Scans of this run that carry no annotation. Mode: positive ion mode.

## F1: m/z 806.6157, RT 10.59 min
mass	int
95.0540	12
101.0402	11
123.0126	14
128.1146	13
146.9560	13
175.0346	8
184.0517	8
237.0926	8
295.1357	9
343.2151	23
359.2017	9
437.2048	10
482.3039	12
491.3006	8
499.3503	25
500.3345	9
637.4047	9
739.5568	21
743.5869	10
745.5779	8
770.5521	12
802.6036	21
803.0976	9
803.6022	117
804.2139	10
804.5333	16
804.6061	67
806.6148	999

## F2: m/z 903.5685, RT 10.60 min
mass	int
503.2413	129
504.2443	47
521.2520	69
537.2477	216
538.2545	397
539.2570	123
540.2610	30
565.2420	291
566.2454	135
581.2749	130
582.2798	45
606.2463	47
607.2527	199
608.2576	80
624.2574	89
625.2656	999
626.2700	391
627.2725	109
885.5572	288
886.5576	157
887.5635	56
903.5688	950

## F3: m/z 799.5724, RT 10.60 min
mass	int
104.0771	23
124.9705	9
184.0519	231
185.0549	20
327.2174	16
369.1872	10
490.3813	9
495.3319	10
499.3463	15
511.3226	27
512.3309	11
513.3350	205
514.3420	47
515.3350	13
560.5054	17
625.5182	15
739.6169	8
740.5678	8
743.5638	9
783.5726	17
795.8417	12
796.1977	8
796.5289	25
796.5776	27
797.4525	9
797.5717	35
797.6484	31
799.5722	999

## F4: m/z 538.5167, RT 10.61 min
mass	int
237.0929	37
252.2539	106
253.2571	36
264.2535	999
265.2578	165
282.2661	186
283.2660	56
311.2816	34
471.3241	62
520.5054	41
536.6104	71

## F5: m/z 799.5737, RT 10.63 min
mass	int
104.0753	11
177.0675	11
184.0514	164
185.0553	11
327.2183	13
495.3387	26
499.3506	17
511.3197	38
512.3191	11
513.3380	353
514.3418	85
515.3441	18
783.5856	16
784.5946	11
796.1857	15
796.5686	28
797.6243	34
799.5736	999

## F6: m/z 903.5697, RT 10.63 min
mass	int
297.1110	41
503.2395	143
521.2515	147
537.2463	214
538.2560	430
539.2594	186
540.2717	51
547.2360	40
565.2440	388
566.2502	92
581.2789	211
582.2791	92
606.2496	108
607.2548	193
608.2595	109
609.2624	47
624.2616	165
625.2663	999
626.2694	425
627.2772	202
768.5686	56
835.4559	49
885.5600	290
886.5657	107
887.5570	64
901.6748	45
901.7625	45
903.5692	843

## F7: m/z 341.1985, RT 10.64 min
mass	int
131.0564	54
161.0672	53
183.0432	60
209.0609	103
235.1138	68
265.0965	52
267.1064	56
339.1400	51
339.1806	156
341.1989	999

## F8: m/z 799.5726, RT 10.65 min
mass	int
104.0743	27
109.0704	10
132.0753	14
184.0520	297
185.0544	27
189.0652	10
295.1385	10
309.1561	11
471.3260	13
497.3140	10
511.3177	63
512.3282	13
513.3372	298
514.3380	110
515.3375	21
516.3347	11
631.4636	11
743.5548	13
781.5919	11
795.5747	14
795.8511	22
796.1755	33
796.5250	56
796.6077	44
797.5837	41
797.6502	47
797.7146	18
799.5719	999

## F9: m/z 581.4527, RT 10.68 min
mass	int
123.0141	123
181.0593	82
205.0684	58
207.0807	54
235.1148	43
237.1289	48
267.2558	56
269.1751	91
277.2044	60
282.2632	60
295.1370	66
323.1837	73
325.2047	85
326.2072	58
327.2180	999
328.2218	220
329.1987	78
515.4480	62
537.5362	41
578.5800	82
578.6519	72
579.2731	88
579.3510	61
579.4374	89
579.4847	60
579.5961	118
579.6649	44
581.4554	277

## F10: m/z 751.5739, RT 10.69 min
mass	int
97.0346	12
161.1103	10
195.0799	8
251.1042	9
253.0922	14
277.1334	12
327.2086	10
345.2328	9
347.1670	10
347.2098	11
351.1725	11
361.2638	35
362.2686	11
363.2006	8
387.2397	12
392.2840	15
395.1923	10
409.2119	10
419.2430	8
463.2113	9
469.3140	25
597.4471	30
667.5237	10
685.5364	15
749.2657	10
749.5465	16
749.5903	19
751.5726	999

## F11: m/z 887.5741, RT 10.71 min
mass	int
531.2390	125
532.2408	40
549.2490	76
550.2491	54
559.2366	95
560.2402	46
591.2589	999
592.2634	411
593.2678	71
608.2637	178
609.2704	514
610.2756	188
611.2813	49
869.5632	104
870.5706	56
884.6236	44
885.5656	48
885.6332	34
887.5734	277

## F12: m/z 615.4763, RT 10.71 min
mass	int
137.0320	23
179.0813	22
181.0623	15
195.0802	12
197.0554	15
235.1132	12
237.0925	21
253.0907	11
269.1732	51
275.1855	11
276.2585	11
311.1333	14
327.2193	15
328.2667	11
343.2217	10
349.1511	12
357.2258	16
359.2255	15
363.2844	15
597.4655	12
612.3716	13
612.4643	19
612.5281	21
613.3309	18
613.4708	81
613.5151	44
613.5779	19
615.4758	999

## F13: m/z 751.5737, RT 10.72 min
mass	int
151.0493	15
184.0540	19
187.1284	16
203.1625	15
255.1025	15
319.1379	15
327.2152	35
329.1445	16
337.1537	16
347.2078	35
351.1677	16
361.2659	92
363.1866	20
389.2986	31
392.2835	16
469.3088	25
597.4506	51
598.4469	18
667.5079	17
685.5461	44
686.5432	21
689.5753	19
691.5284	15
748.5135	15
748.5803	41
749.5425	30
749.5925	54
751.5738	999

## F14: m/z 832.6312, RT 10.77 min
mass	int
133.0721	7
193.0653	5
211.0732	6
235.1136	9
237.0910	7
341.1992	6
343.2130	7
352.1662	7
379.1622	6
404.3372	6
421.2545	5
445.2055	6
501.3719	7
541.2502	7
553.2794	15
554.2795	7
557.1625	6
663.5043	7
761.5389	7
829.4598	12
829.5852	12
829.6337	26
830.6178	46
831.1097	16
832.6313	999

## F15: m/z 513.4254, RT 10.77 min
mass	int
123.0117	35
169.0213	14
179.0815	14
183.0417	13
197.0591	14
222.0983	13
223.0753	23
235.1110	12
237.0940	27
256.2485	110
257.2509	33
274.2620	14
277.1267	14
283.0964	13
283.2480	109
284.2522	13
293.1218	13
295.1375	31
311.2852	13
321.1602	14
323.1384	13
356.3774	67
357.3904	23
399.1965	12
510.1802	12
510.2419	14
511.2427	46
513.4255	999

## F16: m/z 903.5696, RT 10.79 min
mass	int
503.2422	55
531.2361	122
532.2413	50
537.2495	123
538.2545	155
539.2585	47
559.2311	79
563.2635	115
564.2656	54
565.2440	142
566.2488	49
581.2725	48
591.2604	999
592.2626	359
593.2648	84
607.2567	97
622.2779	97
623.2861	338
624.2874	110
625.2653	542
626.2706	181
627.2722	55
869.5632	183
870.5654	116
885.5576	122
886.5571	89
901.5893	309
903.5696	516

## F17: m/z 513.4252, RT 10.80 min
mass	int
123.0115	29
221.0957	27
228.2121	47
237.0919	28
250.1426	28
255.0734	50
255.2383	31
256.2489	337
257.2556	66
267.1048	36
274.2592	33
281.1264	46
283.2495	299
284.2558	87
311.2782	32
339.1237	28
351.1702	28
356.3801	115
469.2570	30
511.2406	46
513.4229	999

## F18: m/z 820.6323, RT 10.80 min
mass	int
538.2623	9
539.2647	21
540.2615	8
613.5499	6
753.5471	7
759.5317	12
760.5344	8
817.5714	23
818.5712	30
820.6316	999

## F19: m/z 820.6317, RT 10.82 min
mass	int
539.2581	8
753.5417	7
759.5266	7
817.5648	19
818.6071	15
820.6313	999

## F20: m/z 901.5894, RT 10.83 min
mass	int
503.2401	98
521.2520	75
531.2361	184
537.2468	147
538.2545	266
547.2393	94
559.2286	136
563.2620	148
565.2425	219
591.2587	953
592.2648	356
593.2646	131
607.2557	461
608.2641	212
609.2341	430
610.2440	90
622.2757	133
623.2875	363
624.2808	140
625.2689	999
626.2701	363
627.2511	141
628.2407	91
869.5648	143
870.5586	134
885.5551	208
886.5651	122
901.5903	306

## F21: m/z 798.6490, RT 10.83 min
mass	int
104.0741	93
132.0737	70
184.0529	981
185.0551	54
219.1950	37
247.2278	53
259.2283	270
260.2351	37
276.2554	999
277.2534	196
294.2665	100
342.3286	219
343.3345	56
380.3466	40
408.3777	93
420.3742	38
438.3891	199
439.3930	67
600.5701	356
601.5700	161
602.5855	76
618.5810	237
619.5789	83
780.6295	115
781.6451	55
795.5532	61
796.5189	47
796.5768	220

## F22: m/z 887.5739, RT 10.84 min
mass	int
531.2372	120
532.2408	45
548.2407	35
549.2480	89
550.2519	30
559.2336	90
560.2367	35
591.2601	999
592.2630	400
593.2662	79
608.2632	144
609.2706	475
610.2737	188
611.2764	38
869.5632	111
870.5653	74
887.5731	262

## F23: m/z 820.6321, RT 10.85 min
mass	int
147.0923	6
184.0544	9
209.0679	7
300.1597	7
313.2635	15
339.2765	17
373.1924	7
468.3561	5
497.3327	6
517.3827	6
538.2590	15
539.2608	36
540.2706	14
578.5276	10
586.5218	5
587.5129	7
635.5394	7
636.5411	7
759.5266	14
760.5351	10
763.5217	6
817.4913	8
817.5773	49
817.7147	9
818.5726	35
818.5992	36
818.7113	10
820.6320	999

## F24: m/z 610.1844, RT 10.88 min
mass	int
73.0112	108
147.0385	78
149.0211	172
167.0329	139
181.0639	58
221.0670	205
239.0796	356
240.0801	85
266.9880	88
281.0373	140
284.9964	356
285.9958	125
286.9940	73
299.0475	384
300.0490	106
303.0067	73
321.2296	52
327.2182	265
344.9653	80
355.0612	999
356.0619	367
357.0588	174
400.9788	132
401.9782	57
415.0314	107
418.9869	154
419.9941	81
608.6777	115

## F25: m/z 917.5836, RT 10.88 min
mass	int
299.1530	37
341.1984	46
343.2148	84
359.2118	36
551.2632	999
552.2691	682
553.2736	138
554.2845	37
561.2094	75
577.3519	30
579.2601	31
580.2753	36
591.2634	52
603.4069	47
637.2357	31
638.2692	47
639.2840	397
640.2841	196
641.2801	38
779.5556	34
830.5830	46
831.5714	53
870.5720	31
885.5564	67
886.5545	45
913.7565	30
917.5842	664

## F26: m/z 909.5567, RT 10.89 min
mass	int
537.2253	251
538.2264	84
555.2344	178
556.2341	83
581.2176	155
582.2227	59
587.2605	130
588.2649	55
613.2425	262
614.2455	51
631.2535	999
632.2562	430
633.2584	99
909.5560	942

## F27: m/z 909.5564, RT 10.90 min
mass	int
511.2407	33
537.2238	230
538.2300	72
555.2352	224
556.2386	83
581.2131	127
582.2164	34
587.2607	160
588.2645	51
613.2415	183
614.2454	61
631.2530	999
632.2561	426
633.2598	96
909.5566	827

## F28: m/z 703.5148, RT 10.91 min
mass	int
147.0887	34
352.2514	165
353.2558	45
403.2749	28
416.2530	887
417.2562	223
418.2523	68
446.3196	27
479.2552	31
591.3903	108
592.3875	60
663.4642	31
700.5646	42
701.5642	241
703.5156	999

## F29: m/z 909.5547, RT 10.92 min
mass	int
511.2448	39
537.2242	251
538.2267	111
555.2356	232
556.2407	73
569.2514	30
581.2114	135
582.2197	60
587.2617	157
588.2654	56
613.2442	196
614.2449	72
631.2536	999
632.2556	417
633.2585	126
909.5547	802

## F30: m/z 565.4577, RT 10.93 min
mass	int
109.0729	39
119.0572	51
121.0718	63
135.0893	88
145.0761	55
147.0920	40
159.0927	71
175.1258	32
209.0603	37
213.1483	63
262.2425	37
264.2509	31
269.2122	32
279.2160	43
280.2515	42
287.2219	31
291.1925	34
309.2070	999
310.2109	247
311.2190	55
327.2186	60
499.3528	66
562.5186	35
563.2595	58
563.3207	81
563.3784	70
563.4473	39
565.4583	545

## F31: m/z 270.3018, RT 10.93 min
mass	int
95.0540	23
102.0956	24
107.0569	38
114.0989	25
119.0579	73
121.0725	47
135.0887	22
147.0900	24
148.0948	30
159.0921	92
171.0960	21
173.1092	59
184.1846	27
186.2019	354
204.0418	21
226.2346	96
227.2420	24
268.1048	22
270.3011	999

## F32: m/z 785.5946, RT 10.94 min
mass	int
177.0646	8
209.0602	8
237.0913	7
309.2043	6
325.1870	10
375.2086	7
375.2457	47
376.2421	13
437.2041	6
497.3415	36
499.3582	194
500.3619	48
501.3659	12
519.3287	7
563.4689	12
605.4729	18
606.4800	14
653.5417	7
782.5822	7
783.3890	6
783.6290	92
785.5939	999

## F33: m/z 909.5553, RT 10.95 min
mass	int
537.2238	357
538.2285	125
555.2352	225
556.2370	70
581.2167	186
582.2171	69
587.2614	158
588.2630	49
613.2416	183
614.2451	76
631.2540	999
632.2563	419
633.2617	97
909.5549	938

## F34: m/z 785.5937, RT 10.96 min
mass	int
124.0594	11
375.2437	22
497.3366	17
499.3574	180
500.3600	43
501.3645	8
563.4676	8
605.4719	7
653.5469	8
654.5536	6
783.5757	11
783.6310	46
785.5941	999

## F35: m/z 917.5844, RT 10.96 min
mass	int
503.2461	70
504.2480	28
521.2502	54
522.2521	21
547.2360	20
551.2615	26
552.2692	109
553.2742	43
565.2427	116
566.2443	30
579.2603	372
580.2636	191
581.2698	42
606.2469	79
607.2537	244
608.2597	94
638.2745	38
639.2813	659
640.2851	277
641.2904	60
799.5555	89
800.5615	43
858.5729	34
859.5753	33
885.5580	425
886.5612	273
887.5640	95
917.5834	999

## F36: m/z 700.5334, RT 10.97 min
mass	int
327.2175	38
352.2534	230
353.2537	76
416.2534	999
417.2568	298
418.2557	100
591.3860	34
697.5494	89
697.6151	43
698.5490	49
700.5277	92

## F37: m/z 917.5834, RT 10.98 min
mass	int
480.2472	37
503.2404	124
504.2445	45
521.2515	82
522.2560	34
547.2321	35
552.2718	193
553.2738	67
565.2435	181
566.2485	68
579.2590	500
580.2643	267
581.2676	60
606.2459	111
607.2548	345
608.2581	131
638.2764	35
639.2812	846
640.2852	333
641.2886	70
799.5573	116
800.5610	65
858.5698	59
859.5725	30
885.5582	453
886.5601	300
887.5643	93
917.5839	999

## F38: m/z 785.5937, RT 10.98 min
mass	int
124.0587	32
125.0611	7
375.2424	22
376.2471	7
497.3430	26
499.3570	220
500.3616	75
501.3570	11
563.4648	9
605.4753	7
654.5547	7
782.6774	7
783.6291	51
785.5938	999

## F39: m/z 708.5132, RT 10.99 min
mass	int
439.1991	160
440.2025	40
495.2630	797
496.2650	248
497.2663	51
551.3268	999
552.3290	378
553.3329	59
607.3905	928
608.3943	439
609.3959	90
639.4955	48
640.4999	34
663.4546	828
664.4581	382
665.4611	105

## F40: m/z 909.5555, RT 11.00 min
mass	int
245.0834	38
247.1499	50
511.2403	48
512.2527	43
537.2227	257
538.2316	101
555.2382	237
556.2349	86
581.2170	140
582.2244	57
587.2629	153
588.2609	63
591.2540	33
613.2419	196
614.2482	73
628.2399	34
629.2269	69
630.2238	43
631.2537	999
632.2544	519
633.2658	64
909.5533	855

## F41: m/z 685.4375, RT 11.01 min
mass	int
685.4372	999

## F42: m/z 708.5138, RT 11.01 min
mass	int
439.1973	148
440.2018	50
495.2628	851
496.2668	280
497.2687	51
551.3268	971
552.3310	369
553.3333	72
607.3909	999
608.3944	421
609.3987	79
639.4957	36
663.4545	783
664.4581	374
665.4630	74

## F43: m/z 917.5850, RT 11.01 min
mass	int
480.2485	44
503.2404	60
521.2542	108
547.2314	44
551.2648	45
552.2734	142
553.2701	79
565.2427	166
566.2474	54
579.2614	488
580.2639	226
581.2629	56
593.2393	53
606.2485	87
607.2574	273
608.2623	126
638.2733	74
639.2820	999
640.2878	304
641.2878	95
643.2734	52
799.5510	108
800.5608	52
858.5737	43
885.5558	356
886.5587	228
887.5649	95
917.5836	899

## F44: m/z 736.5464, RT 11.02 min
mass	int
73.0384	54
74.0603	999
75.0633	102
209.0609	48
283.1034	31
379.1997	30
393.1844	36
469.3025	35
495.2630	54
551.3274	49
552.3335	31
598.4850	36
607.3807	67
608.3864	44
663.4366	67
663.4687	76
669.5460	397
670.5427	154
671.5367	41
675.5233	32
715.5885	37
716.5883	46
733.3657	31
733.5158	39
733.5530	55
733.6135	43
734.5558	33
736.5513	107

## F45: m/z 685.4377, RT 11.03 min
mass	int
685.4373	999

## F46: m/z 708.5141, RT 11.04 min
mass	int
439.1980	156
440.2001	47
495.2630	864
496.2661	271
497.2702	37
551.3270	999
552.3307	372
553.3337	72
607.3903	967
608.3943	411
609.3961	64
663.4546	735
664.4581	363
665.4621	83

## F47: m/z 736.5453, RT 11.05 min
mass	int
74.0603	999
75.0650	113
193.0615	56
271.2307	97
331.2463	48
349.1542	76
393.1849	55
429.2668	82
429.3691	67
449.3102	55
471.3137	52
495.2686	54
551.3282	60
552.3321	69
597.4843	86
665.4582	57
665.5101	48
667.5251	81
669.5424	746
670.5472	194
671.5344	73
715.6006	66
733.4666	55
733.5293	76
733.5743	70
733.6321	50
734.6010	67
736.5551	137

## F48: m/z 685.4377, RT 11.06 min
mass	int
685.4374	999

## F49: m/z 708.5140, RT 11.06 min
mass	int
439.1997	167
440.2014	58
495.2629	911
496.2659	328
497.2708	58
551.3265	999
552.3304	400
553.3323	76
607.3902	946
608.3952	409
609.3968	90
663.4544	680
664.4578	370
665.4625	73

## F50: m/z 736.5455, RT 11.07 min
mass	int
74.0597	387
235.1138	119
251.1103	64
267.1095	59
270.2245	93
327.2210	67
331.1808	65
361.2293	75
377.2870	68
383.3586	58
384.3691	89
429.2689	310
429.3715	71
430.2798	84
463.2322	67
597.4844	87
600.5365	130
667.5335	74
669.5446	999
670.5480	328
671.5558	67
716.5923	73
733.4033	97
733.5374	73
733.5891	134
734.5261	105
734.5875	105
736.5460	100

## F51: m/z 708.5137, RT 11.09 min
mass	int
439.1998	147
440.2002	40
495.2627	895
496.2674	241
497.2711	58
551.3278	999
552.3297	366
553.3349	68
607.3901	883
608.3937	423
609.4008	122
639.4995	111
640.5044	53
663.4538	736
664.4583	398
665.4623	76

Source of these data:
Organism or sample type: Sarcophyton glaucum
MS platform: maXis
Run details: material: soft coral, dried; method: C18 reverse phase, ESI positive, maXis; setting: marine, 5-30 m depth; extract: dichloromethane-methanol (1:1)
Data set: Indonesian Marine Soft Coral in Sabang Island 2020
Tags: Diterpenoid, Cembrane, Sabang Island
